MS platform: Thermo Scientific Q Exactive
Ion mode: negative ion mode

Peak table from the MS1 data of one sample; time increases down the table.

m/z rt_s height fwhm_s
261.062 799 2.5e5 22
323.029 801 1.2e6 13
333.060 801 1.1e6 8
585.047 801 1.0e6 7
171.006 801 8.7e5 15
579.027 801 6.8e5 8
205.035 801 6.1e5 19
296.052 801 6.1e5 8
300.049 801 5.6e5 13
292.020 801 3.3e5 8
166.975 801 3.1e5 15
582.037 801 2.3e5 7
289.010 801 2.3e5 7
535.084 803 1.3e6 8
169.985 803 6.9e5 15
214.150 803 3.1e5 10
174.088 804 1.2e6 13
131.083 804 7.6e5 12
318.096 804 6.4e5 8
540.053 804 6.2e5 10
292.073 806 2.7e5 8
75.009 807 1.2e6 328
273.002 809 1.7e6 10
275.125 809 1.1e6 8
279.022 809 7.5e5 10
187.109 809 3.0e5 12
671.058 811 1.4e6 10
633.127 811 8.8e5 12
158.939 811 8.3e5 10
335.025 811 6.1e5 8
306.068 811 5.1e5 10
689.047 811 5.1e5 8
668.564 811 4.2e5 7
667.566 811 3.4e5 8
650.096 811 2.4e5 8
344.020 811 2.3e5 8
742.069 813 1.2e6 11
481.001 813 9.1e5 12
541.021 813 4.6e5 11
106.041 813 4.3e5 14
546.073 813 2.2e5 8
174.992 814 1.0e6 59
201.026 814 8.6e5 54
132.982 814 3.9e5 34
263.476 814 3.2e5 12
586.527 814 2.5e5 7
262.033 814 2.4e5 14
264.039 814 2.3e5 12
362.051 814 2.3e5 11
239.017 816 1.2e6 22
466.107 816 6.2e5 9
587.979 816 4.1e5 11
402.995 816 4.0e5 22
259.023 816 3.9e5 14
293.486 816 3.7e5 12
527.971 816 3.3e5 11
184.002 816 2.8e5 14
190.938 816 2.2e5 7
111.009 818 1.3e6 14
765.042 818 2.3e5 10
482.961 820 9.4e5 15
252.491 820 4.7e5 17
709.122 820 3.7e5 10
209.030 820 2.3e5 32
190.935 820 2.2e5 12
363.020 820 2.2e5 10
187.996 821 7.0e5 28
197.895 821 5.2e5 40
296.983 821 3.2e5 24
88.988 821 3.1e5 53
336.994 821 2.6e5 10
184.986 821 2.5e5 29
481.977 821 2.3e5 17
277.033 823 1.0e6 10
603.966 823 8.5e5 12
78.981 823 6.1e5 15
254.959 823 5.5e5 19
523.999 823 2.4e5 13
701.943 823 2.4e5 8
442.017 823 2.2e5 21
194.937 825 1.4e6 27
412.883 825 1.2e6 17
158.925 825 1.0e6 17
78.937 825 5.9e5 17
195.034 825 5.9e5 7
194.862 825 5.2e5 7
586.854 825 3.8e5 12
294.928 825 3.0e5 15
608.836 825 2.3e5 17
98.956 825 2.2e5 24
132.946 826 1.3e6 22
413.171 826 1.3e6 14
488.877 826 1.0e6 12
198.918 826 8.1e5 22
159.965 826 6.1e5 165
512.823 826 5.2e5 14
510.859 826 4.4e5 24
97.974 826 4.1e5 22
549.103 826 3.9e5 14
414.846 826 2.9e5 14
610.800 826 2.9e5 17
178.940 826 2.7e5 17
521.983 826 2.6e5 17
450.123 826 2.2e5 14
451.126 828 1.3e6 14
353.149 828 1.0e6 14
78.936 828 7.2e5 9
194.859 828 6.2e5 7
176.860 828 2.6e5 12
140.977 828 2.4e5 25
78.986 828 2.1e5 15
195.031 830 4.4e5 10
97.007 831 9.5e5 7
96.934 831 8.9e5 11
134.943 831 3.7e5 25
198.983 831 2.8e5 71
148.044 831 2.3e5 189
96.940 839 1.1e6 7
211.001 840 4.7e5 16
140.012 842 9.9e5 16
423.030 842 4.3e5 17
78.981 842 3.5e5 8
334.880 842 3.4e5 41
106.041 845 4.2e5 9
346.987 845 3.2e5 21
96.939 849 1.6e6 9
116.929 851 6.7e5 25
97.000 854 1.4e6 7
96.939 854 1.3e6 8
73.029 862 4.8e5 8
96.934 864 3.1e5 12
97.007 864 3.0e5 8
97.001 866 1.0e6 14
324.083 866 2.7e5 42
221.060 866 2.3e5 30
378.013 867 5.6e5 32
97.006 867 3.0e5 10
241.961 867 2.9e5 39
337.001 869 4.3e5 29
218.035 869 4.2e5 34
122.985 869 4.2e5 35
425.146 869 3.1e5 27
362.039 869 2.7e5 35
97.000 871 1.4e6 39
244.059 871 7.4e5 44
182.059 872 4.3e5 42
242.201 872 2.6e5 29
96.939 876 1.0e6 32
221.067 878 2.9e5 7
97.001 879 5.6e5 10
96.940 881 7.1e5 7
96.938 898 3.2e5 7
119.017 901 1.4e6 204
96.940 901 7.0e5 4
118.041 902 2.8e5 249
97.000 903 7.5e5 16
96.939 904 6.9e5 6
106.041 904 7.0e5 1
97.001 907 6.1e5 1
96.940 909 5.3e5 3
96.999 909 3.8e5 3
126.905 910 6.4e5 136
96.939 911 6.5e5 6
98.967 911 2.6e5 82
97.000 912 6.6e5 6
76.970 913 3.2e5 174
96.940 914 5.4e5 2
97.000 914 6.1e5 4
194.906 916 9.0e5 58
97.000 918 6.3e5 3
106.041 919 5.6e5 1
96.940 919 5.6e5 1
73.029 920 4.9e5 158
96.999 922 5.0e5 2
106.041 923 3.4e5 3
96.940 926 5.7e5 5
97.001 926 4.1e5 1
134.047 926 3.0e5 125
97.000 927 5.9e5 2
106.041 928 4.3e5 2
97.000 930 6.4e5 5
114.936 931 4.2e5 140
123.902 933 5.7e5 116
97.000 935 6.6e5 5
96.940 936 5.1e5 2
96.933 936 2.1e5 2
96.939 937 6.0e5 3
97.000 939 8.2e5 5
96.939 940 7.9e5 3
96.933 941 2.4e5 3
97.000 942 8.7e5 5
132.868 942 1.7e6 1
134.865 942 1.3e6 1
98.967 942 1.0e6 1
132.946 942 9.4e5 1
96.939 942 8.4e5 2
135.895 942 7.1e5 1
136.863 942 4.3e5 1
154.928 942 3.1e5 1
96.933 942 2.5e5 2
97.000 943 8.6e5 3
97.007 943 2.3e5 2
97.006 944 2.6e5 8
96.932 944 2.4e5 2
96.939 946 8.8e5 1
96.939 947 9.1e5 1
96.999 947 7.9e5 2
96.940 948 8.2e5 2
97.001 948 7.5e5 4
196.895 949 1.7e6 70
96.939 949 9.5e5 2
116.929 949 7.6e5 140
97.006 949 2.9e5 7
96.932 949 2.4e5 2
97.000 950 1.0e6 4
97.000 951 9.0e5 2
96.933 951 3.1e5 14
96.939 954 9.9e5 4
197.895 954 2.2e5 67
97.000 955 9.9e5 2
97.000 956 9.9e5 2
105.038 956 1.7e6 211
97.001 957 9.0e5 2
96.939 958 1.0e6 5
412.883 958 3.1e5 53
292.924 958 1.1e6 47
98.974 959 6.0e5 102
97.000 960 1.0e6 3
97.006 960 3.1e5 10
96.939 961 1.1e6 3
98.972 962 4.2e5 17
103.040 962 3.5e5 74
98.974 963 5.6e5 46
97.000 964 1.1e6 2
96.939 964 4.5e5 1
96.933 964 3.2e5 5
123.902 964 3.1e5 3
334.880 964 2.7e5 59
96.939 965 9.9e5 2
96.939 966 1.0e6 1
97.000 967 1.0e6 2
96.940 968 9.3e5 2
96.939 969 1.0e6 1
194.937 969 2.8e5 66
97.000 970 9.7e5 4
96.933 970 3.0e5 4
97.005 970 2.6e5 3
96.940 972 8.9e5 3
120.035 973 4.2e5 196
96.934 973 2.6e5 3
97.006 974 2.8e5 7
96.933 975 2.7e5 2
96.933 976 2.7e5 3
120.038 976 5.5e5 386
96.940 977 8.0e5 2
87.009 977 6.9e5 181
222.135 977 4.0e5 29
97.000 978 8.7e5 4
96.939 979 9.2e5 8
96.939 980 8.3e5 2
96.933 981 2.6e5 6
97.006 981 2.6e5 3
96.939 983 8.2e5 3
134.895 983 3.9e5 49
96.934 983 2.5e5 3
97.006 984 2.4e5 2
254.913 985 8.3e5 75
97.000 987 8.2e5 8
97.006 987 2.3e5 4
96.939 987 8.1e5 2
96.933 988 2.2e5 8
96.940 988 7.2e5 4
115.040 992 1.0e6 326
314.880 992 2.6e5 40
270.003 992 3.9e5 62
129.056 994 7.5e5 369
96.939 994 7.4e5 6
97.000 994 7.3e5 4
274.873 994 2.7e5 31
96.939 999 6.7e5 4
252.924 999 2.5e5 29
97.001 1000 6.4e5 4
97.000 1001 6.8e5 7
194.906 1002 1.1e6 30
96.939 1002 6.3e5 2
106.041 1003 5.4e5 16
143.108 1003 3.4e5 57
96.939 1004 6.3e5 3
156.005 1004 3.2e5 192
156.998 1005 4.6e5 186
156.001 1007 7.0e5 200
140.963 1008 3.0e5 2
95.980 1008 4.3e5 51
76.970 1008 3.2e5 9
96.939 1009 5.9e5 2
235.954 1009 3.7e5 4
100.986 1009 2.6e5 2
141.069 1009 3.7e5 1
97.000 1009 5.4e5 2
98.974 1010 3.3e5 6
96.939 1010 5.3e5 5
140.965 1011 1.4e6 3
120.035 1011 5.0e5 43
100.986 1012 6.6e5 3
76.970 1012 2.7e5 1
97.000 1012 5.0e5 4
132.086 1012 4.1e5 14
251.041 1013 2.4e5 8
106.041 1013 8.9e5 2
83.025 1013 3.9e5 25
97.000 1013 2.6e5 12
96.939 1014 4.4e5 1
162.960 1014 6.8e5 7
100.986 1014 7.2e5 7
171.075 1014 2.6e5 9
176.984 1015 1.6e6 12
188.939 1015 3.2e5 6
258.987 1015 6.6e5 13
262.955 1015 6.1e5 10
144.975 1015 5.1e5 10
240.947 1015 4.1e5 7
158.939 1015 3.4e5 3
380.935 1015 3.3e5 13
228.932 1015 2.7e5 6
270.943 1015 9.6e5 7
253.078 1015 3.4e5 8
122.033 1015 3.1e5 38
227.087 1015 2.7e5 299
126.905 1016 1.7e6 9
116.929 1016 1.5e6 5
200.955 1016 8.1e5 19
298.932 1016 5.6e5 12
117.929 1016 2.2e5 3
172.958 1016 1.4e6 5
310.935 1016 3.9e5 6
232.979 1016 3.7e5 6
261.979 1016 3.4e5 14
96.977 1016 2.7e5 9
196.983 1016 2.3e5 10
220.945 1016 2.3e5 6
101.981 1017 6.8e5 3
121.031 1017 1.8e6 30
75.009 1017 1.1e6 17
352.946 1017 1.1e6 9
304.940 1017 5.3e5 9
470.925 1017 2.7e5 5
120.035 1018 4.9e5 11
154.947 1018 4.0e5 6
216.060 1018 3.3e5 4
305.189 1018 3.1e5 2
157.994 1018 2.9e5 10
196.994 1019 3.7e5 7
335.082 1019 2.6e5 10
248.986 1019 2.4e5 9
156.998 1019 4.3e5 13
181.088 1019 3.3e5 7
116.072 1019 1.7e6 3
87.009 1019 5.4e5 14
82.003 1019 3.2e5 6
100.010 1019 5.2e5 22
299.006 1019 2.8e5 10
89.024 1020 1.6e6 2
344.959 1020 5.5e5 16
304.849 1020 3.7e5 4
434.949 1020 8.9e5 10
263.150 1020 2.3e5 5
412.967 1020 4.2e5 8
223.148 1020 3.7e5 3
142.075 1020 2.7e5 6
222.891 1020 2.5e5 6
417.085 1020 2.3e5 6
556.945 1020 2.2e5 3
342.979 1021 1.7e6 59
516.951 1021 1.0e6 7
141.966 1021 4.3e5 3
132.086 1021 3.1e5 4
180.932 1021 3.1e5 8
98.975 1021 3.0e5 9
462.938 1021 2.4e5 3
262.876 1021 2.4e5 6
304.852 1021 7.5e5 5
468.946 1021 7.1e5 21
83.025 1021 2.7e5 2
138.988 1021 2.7e5 4
222.911 1022 9.4e5 2
247.985 1022 6.3e5 17
181.086 1022 3.5e5 11
568.985 1022 2.4e5 2
386.777 1022 2.2e5 2
122.022 1022 8.7e5 29
166.984 1022 8.5e5 8
99.038 1022 3.4e5 2
669.477 1022 2.4e5 2
223.127 1022 1.5e6 3
118.970 1022 9.8e5 8
305.195 1022 9.4e5 2
329.988 1022 7.0e5 18
197.049 1022 6.6e5 8
120.017 1022 4.4e5 3
387.272 1022 4.0e5 5
